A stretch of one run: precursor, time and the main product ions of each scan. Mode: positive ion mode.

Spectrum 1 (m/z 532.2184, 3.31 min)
strong (>30%): 473.1435
medium (5-30%): 116.0701 129.0657 130.0869 132.0814 136.0737 170.0567 173.1263 185.0889 192.0989 212.1046 213.1211 215.1050 216.0950 216.1261 227.1024 231.0621 233.0620 237.0887 258.1435 265.0833 269.1281 275.0904 276.0941 293.0822 293.1529 298.1368 301.1497 342.1072 357.1320 446.1830 473.2217 474.1473 475.1475 530.2605 532.2184

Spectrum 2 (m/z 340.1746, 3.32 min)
strong (>30%): 105.0703 133.0641 177.0482 203.0631 222.0579 265.0837 297.1134 321.1250 340.1790
medium (5-30%): 110.0717 116.0720 130.0856 132.0410 135.0756 147.0412 148.1106 150.0363 151.0757 161.0600 162.1051 176.0458 179.0826 181.0943 182.0863 198.0422 205.0810 207.0653 208.0669 219.0818 223.0636 224.0569 226.1193 237.0927 263.0884 267.0617 306.1062

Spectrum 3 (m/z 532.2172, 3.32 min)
strong (>30%): 473.1425 474.1470
medium (5-30%): 231.0676 265.0864 275.0926 293.0795 297.1094 357.1356 475.1497 532.2148
weak (<5%): 103.0564 116.0723 129.1001 136.0755 139.0407 140.0686 147.0760 173.1249 183.1114 185.1272 187.1057 187.1402 201.1231 228.0965 229.1588 232.1009 237.0876 259.1449 275.0519 276.0957 290.0786 298.1395 325.1046 326.1154 342.1071 455.2332

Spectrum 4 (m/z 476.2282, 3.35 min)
strong (>30%): 221.0800
medium (5-30%): 145.0262 177.0546 222.0839 417.1497

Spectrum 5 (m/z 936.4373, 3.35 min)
strong (>30%): 126.0554 159.0934 175.1171 187.1054 204.0865 288.1536 347.2091
medium (5-30%): 130.0703 138.0533 143.0723 186.0717 217.1125 243.1343 246.1527 260.1402 261.1404 270.1403 289.1625 330.1638 348.2072 363.0864 375.2063 411.2025 456.2269 458.7492 474.2268 476.1817 548.2258 668.3217 697.7786 711.3541 719.3295 759.2708 763.3911 862.8993 863.4053

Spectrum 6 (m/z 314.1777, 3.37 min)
strong (>30%): 240.1047
medium (5-30%): 139.0202 147.0678 148.0744 149.0835 152.0529 153.0361 163.0219 177.0361 180.0453 181.0549 194.0621 222.0941 241.1074
weak (<5%): 116.0677 120.0791 150.0868 165.0359 182.0612 195.0495 223.0777 239.1501 242.0996

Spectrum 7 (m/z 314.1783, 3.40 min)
strong (>30%): 240.1051
medium (5-30%): 147.0678 148.0756 149.0832 152.0520 153.0368 163.0210 177.0350 180.0471 181.0562 182.0611 194.0634 222.0924 241.1070 242.1019
weak (<5%): 107.0477 120.0808 132.0569 139.0212 146.0603 160.0768 223.0802

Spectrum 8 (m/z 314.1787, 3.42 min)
strong (>30%): 240.1055
medium (5-30%): 139.0209 147.0676 148.0750 149.0833 152.0529 177.0361 181.0555 194.0627 222.0946 241.1078
weak (<5%): 146.0594 153.0368 163.0213 180.0476 182.0616 242.1021

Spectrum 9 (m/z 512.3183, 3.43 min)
strong (>30%): 239.1503 281.1602 512.3174
medium (5-30%): 113.0697 114.0914 116.0698 129.1019 130.0863 139.0410 141.1017 155.0782 169.1306 185.0989 187.1039 193.0951 207.1587 210.1602 215.1417 229.1556 235.1537 238.1544 263.1468 274.1917 280.1793 291.1279 298.1837 299.1799 316.1898 323.1680 352.2325 369.2611 380.2258 397.2543 415.2665 439.2650 494.3109

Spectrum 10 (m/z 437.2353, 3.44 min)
strong (>30%): 437.2349
medium (5-30%): 98.0958 116.0728 120.0818 126.0553 130.0500 130.1044 136.0779 143.0467 148.1184 151.0353 153.0696 164.0343 165.0482 166.0940 176.1060 177.0539 181.0580 182.1108 194.1129 195.1070 201.1093 205.1002 212.0691 213.1243 230.0771 231.1223 249.1205 255.1430 266.1483 275.1339 303.0831 303.1263 304.0893 312.0665 361.1253

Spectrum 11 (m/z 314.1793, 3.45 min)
strong (>30%): 240.1060
medium (5-30%): 139.0214 147.0678 148.0756 149.0830 152.0532 163.0208 177.0366 181.0561 194.0636 222.0948 241.1084
weak (<5%): 146.0600 153.0372 180.0478 182.0611 242.1028

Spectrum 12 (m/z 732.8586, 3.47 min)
strong (>30%): 116.0707 159.0911 159.1149 175.1179 187.1061 188.1082 260.1388 270.1473 287.1137 288.1495 347.2035 688.3779
medium (5-30%): 129.0975 130.0647 145.0939 180.0988 187.0834 193.0567 215.1353 237.1187 244.1252 249.1088 261.1389 264.1287 273.1213 368.1359 428.2257 456.2252 456.2927 503.2935 504.2994 631.3503 639.8220 672.2999 675.3052 689.3748

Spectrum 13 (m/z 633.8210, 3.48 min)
strong (>30%): 187.1079
medium (5-30%): 110.0715 159.0776 171.1130 183.1505 185.1270 186.0838 187.0709 188.1129 197.1015 215.1382 255.1337 287.1145 298.1745 300.1552 312.1286 330.1913 355.1710 371.1912 381.2169 383.1646 527.2408
weak (<5%): 188.0734 199.1065 211.1473 225.0982 233.1214 235.1132 270.1394 272.1637 339.1667 365.1553 391.1809 399.2222 417.2233 518.2884

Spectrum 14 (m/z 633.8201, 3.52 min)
strong (>30%): 187.1063
medium (5-30%): 107.0702 110.0729 116.0696 120.0799 129.0991 130.1068 136.0739 141.0645 156.0086 159.0775 160.0719 166.0846 173.0882 182.0658 187.0717 190.0882 197.1037 211.1132 227.1450 230.0842 230.1432 235.1405 244.1222 251.1439 252.1406 256.1271 263.1004 300.1577 344.1296 380.1181 383.1749 433.2255 448.1518 512.3170 513.3171

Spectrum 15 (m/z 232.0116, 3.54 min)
strong (>30%): 136.0079 212.0047
medium (5-30%): 108.9973 137.0098 144.0818 153.0105 164.0053 181.0067 182.0128 213.0069
weak (<5%): 92.0388 148.0105 148.0417 148.1106 149.0326 154.0145 191.9973 201.9449 213.9978

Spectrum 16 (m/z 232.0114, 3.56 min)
strong (>30%): 136.0093 164.0041 212.0042
medium (5-30%): 92.0363 99.0543 103.0345 106.0421 108.9970 125.0896 127.0729 131.0881 134.9998 138.0535 142.0809 145.9884 148.0079 148.1129 153.0120 155.0125 157.0813 160.0995 161.0769 162.0825 164.0751 165.0043 181.0085 182.0130 186.0887 188.1392 190.0415 197.0849 197.1128 213.0051 214.0034 218.0848 232.0096

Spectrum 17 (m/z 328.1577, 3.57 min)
strong (>30%): 194.0629 236.0742 254.0842
medium (5-30%): 131.0531 135.0677 138.0579 139.0239 146.0605 147.0689 148.0756 149.0806 152.0533 153.0361 160.0766 163.0194 164.0242 165.0367 177.0359 180.0486 181.0548 182.0610 195.0486 219.0449 237.0752 255.0858
weak (<5%): 128.1035 129.0998 130.0841 133.0514 135.0257 144.0791 150.0905 166.0835 167.0478 218.0654 256.0869

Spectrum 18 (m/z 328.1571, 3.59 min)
strong (>30%): 194.0610 236.0728 254.0834
medium (5-30%): 110.0718 116.0733 120.0790 121.0824 128.0426 130.0856 132.0520 135.0270 138.0549 141.0673 146.0577 147.0664 148.0748 151.0411 152.0515 153.0353 156.0125 162.0941 163.0237 165.0406 165.0892 180.0478 181.0533 182.0632 192.0959 196.1225 219.0508 237.0776 238.0737 255.0860 256.0859 269.0322 282.1794

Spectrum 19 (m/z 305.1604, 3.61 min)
strong (>30%): 112.0869 145.0275 177.0539 180.1012
medium (5-30%): 50.9278 84.8842 94.0661 108.0438 110.0700 116.0695 120.0812 146.0317 147.0720 148.1118 149.0606 157.0878 162.1380 163.1230 172.0994 178.0600 182.0395 188.0872 194.0401 208.0865 223.1509 228.1252 230.0839 232.0986 233.7922 245.0795 247.1157 261.1179 269.0603 272.1270 275.1141 286.1741

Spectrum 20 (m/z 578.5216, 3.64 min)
strong (>30%): 110.0713 116.0710 136.0738 159.1126 173.1283 187.1059 201.1233 301.1306
medium (5-30%): 101.0696 120.0810 126.0397 128.0720 129.0992 167.0820 171.0577 191.0939 198.0863 199.0720 216.0981 231.0681 237.1207 244.0920 250.1193 251.0509 256.1334 273.1393 295.1438 296.0851 298.1371 322.1858 331.1277 373.2012 409.1767 411.1530 415.1653 528.5795

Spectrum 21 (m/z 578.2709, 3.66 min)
strong (>30%): 110.0717 116.0718 126.0370 129.1013 136.0751 157.0971 159.1117 173.1272 185.0912 187.1062 188.1076 201.1238 244.0867
medium (5-30%): 112.0886 120.0823 138.0900 140.0729 166.0890 171.0585 183.1146 189.0915 199.0690 199.1088 209.1395 215.0964 231.1234 298.1402 301.1333 316.1460 319.1450 331.1335 347.1332 366.1268 428.1743 516.2184 528.2085

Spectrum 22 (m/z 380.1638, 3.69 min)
strong (>30%): 177.0479 203.0637
medium (5-30%): 150.0369 170.0834 176.0522 178.0509 204.0485 306.0897 324.0996
weak (<5%): 171.0698 171.0864 187.1439 205.0567 221.0731

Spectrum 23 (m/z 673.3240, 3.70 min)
strong (>30%): 136.0752
medium (5-30%): 126.0517 128.0734 129.0681 130.0859 137.0787 145.0901 147.0493 147.0918 147.1151 175.1143 177.0548 180.0779 182.0638 199.1720 210.1187 215.1356 223.1073 245.1177 249.1631 258.1150 268.1072 279.1113 289.1323 295.1606 326.1460 332.1707 357.1833 416.1803 426.1717 570.3093 602.2206 654.2713 656.3105 670.3148 671.3355

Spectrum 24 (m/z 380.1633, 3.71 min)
strong (>30%): 170.0834 177.0475 203.0634
medium (5-30%): 150.0376 171.0850 178.0504 204.0499 205.0559 324.0998
weak (<5%): 176.0530 221.0744 253.0678 306.0863

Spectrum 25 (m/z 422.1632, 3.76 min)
strong (>30%): 302.0838 348.0891
medium (5-30%): 116.0728 129.1027 130.0993 136.0765 146.0585 148.0734 149.0826 150.0915 151.0918 170.0536 181.0542 182.0670 188.0665 255.1116 259.0436 285.0532 303.0853 304.0858 316.1167 330.0814 349.0927 404.1465
weak (<5%): 158.0969 164.0750 178.0910 180.0468 182.0910 184.1308 224.1021 245.0276 264.0858 267.0459 317.1230 362.1243

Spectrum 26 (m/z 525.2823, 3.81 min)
strong (>30%): 525.2827
medium (5-30%): 139.0368 196.0988 223.1066 265.1324 306.1444 307.1355 349.1513 377.1406 412.1821
weak (<5%): 129.1040 130.0618 136.0763 139.0629 147.0438 164.0795 171.1115 173.1274 182.0767 183.1135 197.0968 201.1245 206.0811 221.1142 222.1199 243.1235 252.1111 271.1402 334.1410 354.0709 397.1900 398.0938 402.1919 413.1806 462.2344 483.2396

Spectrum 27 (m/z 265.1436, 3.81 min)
strong (>30%): 105.0708 119.0841 129.0697 131.0845 133.0653 141.0698 142.0786 143.0835 145.0638 145.1012 146.0577 147.0798 153.0694 158.0728 159.0785 159.1154 161.0941 171.0787 172.0888 173.1294 175.0746 189.0884 191.0699 193.0881 196.0867 265.1403
medium (5-30%): 91.0524 155.0844 157.0631 157.1014 168.0950 169.0999 173.0927 174.0606 183.1175 187.1125

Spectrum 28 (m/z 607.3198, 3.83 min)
strong (>30%): 130.0656 159.0924 187.0862 255.1487 272.1737
medium (5-30%): 116.0702 120.0805 129.0658 153.0147 158.0940 160.1007 170.0603 186.1206 200.1427 201.1478 211.1408 212.1379 215.1362 227.1534 228.1644 254.1320 255.0997 256.0893 256.1519 258.1049 273.1157 273.1763 283.1443 300.1702 383.1670 384.1565 385.2522 402.1586 448.7331 500.2112 598.8106

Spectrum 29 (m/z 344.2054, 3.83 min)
strong (>30%): 185.1648 217.0237
medium (5-30%): 109.0985 116.0741 119.0851 130.0489 137.0962 138.0917 140.0834 144.1048 147.0784 155.0122 157.0742 164.0702 167.0227 169.1325 180.0984 181.0538 183.1024 199.1904 202.0832 205.0939 217.0765 218.0290 225.1019 231.1719 239.1253 241.1496 251.0850 267.1176 280.1317 285.1397 287.1180 287.1651 310.1138 344.2061

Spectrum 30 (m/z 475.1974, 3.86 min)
strong (>30%): 211.0855 475.1962
medium (5-30%): 139.0387 183.0565 183.0924 204.0662 212.0882 216.0652 243.0760 244.0831 245.0841 247.1091 259.1091 272.1420 447.2031 457.1861 458.1960
weak (<5%): 114.0632 116.0729 155.0653 158.0609 180.1001 183.1144 193.0722 195.0630 215.0890 217.0704 218.0844 229.0981 230.0857 254.1278 260.1090 268.1102 273.1356 301.1655 354.1979

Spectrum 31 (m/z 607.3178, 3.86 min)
strong (>30%): 110.0681 118.0703 130.0628 132.0797 136.0716 138.0556 142.0651 147.1105 159.0900 159.1149 170.0602 173.0939 175.1182 181.0506 183.1099 200.1415 209.1213 227.1586 228.1160 241.0726 243.1256 253.0963 255.0302 255.1484 260.1304 272.1751 273.1182 277.1850 323.1109 342.1531 348.1274 369.1690 384.1506 414.2158 433.1902 575.2038

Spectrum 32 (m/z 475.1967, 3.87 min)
strong (>30%): 211.0861 475.1963
medium (5-30%): 120.0817 183.0898 193.0738 204.0643 244.0830 245.0874 247.1055 259.1057 457.1843
weak (<5%): 116.0681 130.0664 130.0851 139.0365 145.0377 157.0751 158.0606 161.0766 171.0546 180.1001 183.0554 201.1019 205.0672 212.0867 216.0667 217.1039 229.0971 239.1455 254.1287 272.1392 429.1882 431.2063 447.2016 448.2107 458.1887

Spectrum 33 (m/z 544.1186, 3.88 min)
strong (>30%): 152.0704 368.0862
medium (5-30%): 122.0591 184.0421 185.0488 369.0889 370.0829 544.1181
weak (<5%): 153.0739 335.1064

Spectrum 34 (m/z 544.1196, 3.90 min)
strong (>30%): 152.0702 184.0426 368.0873
medium (5-30%): 122.0606 153.0735 185.0495 335.1054 369.0908 370.0846 544.1182
weak (<5%): 138.0535

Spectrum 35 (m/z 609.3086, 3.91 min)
strong (>30%): 609.3098
medium (5-30%): 120.0814 136.0776 163.0377 181.1342 182.0661 192.1005 198.1246 201.1178 211.1419 219.1396 229.1611 231.0708 277.1220 287.0568 301.1507 303.0449 357.2210 392.1732 527.7061
weak (<5%): 130.0886 147.0782 168.1018 181.0498 198.0752 201.0916 202.0803 215.1356 247.1383 285.0434 292.1224 309.0621 459.1696 471.2255 590.3863 607.3146

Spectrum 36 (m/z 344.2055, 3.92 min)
strong (>30%): 119.0852 130.0497 137.0956 147.0799 217.0227 344.2057
medium (5-30%): 105.0696 109.0628 112.0842 123.0782 132.0998 144.1049 144.1278 147.0468 147.1146 150.0265 155.1076 159.0908 163.0840 165.0894 166.0913 179.1071 185.1655 197.0757 218.0264 227.0861 239.1243 251.1030 252.1066 256.1298 267.0595 267.1194 281.0749 286.1040 319.1256 328.0883

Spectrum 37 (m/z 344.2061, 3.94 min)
strong (>30%): 147.0807 217.0236 344.2079
medium (5-30%): 91.0528 95.0840 109.1014 115.0584 119.0860 129.0682 130.0505 132.0817 137.0966 138.0571 138.1002 144.1020 147.1135 151.1202 165.0913 166.0430 169.1008 183.0851 185.1662 191.0869 198.0907 211.1496 217.0574 218.0260 218.1287 234.1115 239.1279 241.0977 252.1116 269.0877 275.1359 286.1022 301.1209

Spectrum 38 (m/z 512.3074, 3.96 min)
strong (>30%): 129.1022 185.1642 187.1083 199.1092 227.1022 313.0696 340.1836
medium (5-30%): 120.0791 128.0764 136.0732 153.0616 157.0910 166.0892 173.0982 175.1049 180.0982 196.1021 197.1306 209.0939 213.1608 215.1388 225.1240 231.1636 233.0946 236.0957 244.1217 257.1012 272.1269 283.0551 311.1783 324.1509 327.1877 392.1889 393.0266 406.1516 510.3012

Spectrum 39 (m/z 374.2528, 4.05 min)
strong (>30%): 103.0544 135.1170 144.0993 153.1289 157.0749 171.1397 173.0576 208.0926 372.2354 374.2513
medium (5-30%): 107.0825 110.0960 120.0828 124.0746 126.0709 130.0632 130.0889 137.0566 140.0661 146.0610 147.0455 148.0730 165.0219 213.1193 217.0221 217.1408 218.1110 229.0638 239.1396 247.0861 288.1258 294.0776 309.0724 332.2140 340.1730 356.1820

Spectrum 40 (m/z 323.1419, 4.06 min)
strong (>30%): 177.0479
medium (5-30%): 170.0833 178.0489 179.0425 203.0633 249.0679
weak (<5%): 150.0365 157.0749 204.0460 267.0780

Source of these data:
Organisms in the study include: Homo sapiens, Rattus norvegicus
Acquired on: maXis
Preparation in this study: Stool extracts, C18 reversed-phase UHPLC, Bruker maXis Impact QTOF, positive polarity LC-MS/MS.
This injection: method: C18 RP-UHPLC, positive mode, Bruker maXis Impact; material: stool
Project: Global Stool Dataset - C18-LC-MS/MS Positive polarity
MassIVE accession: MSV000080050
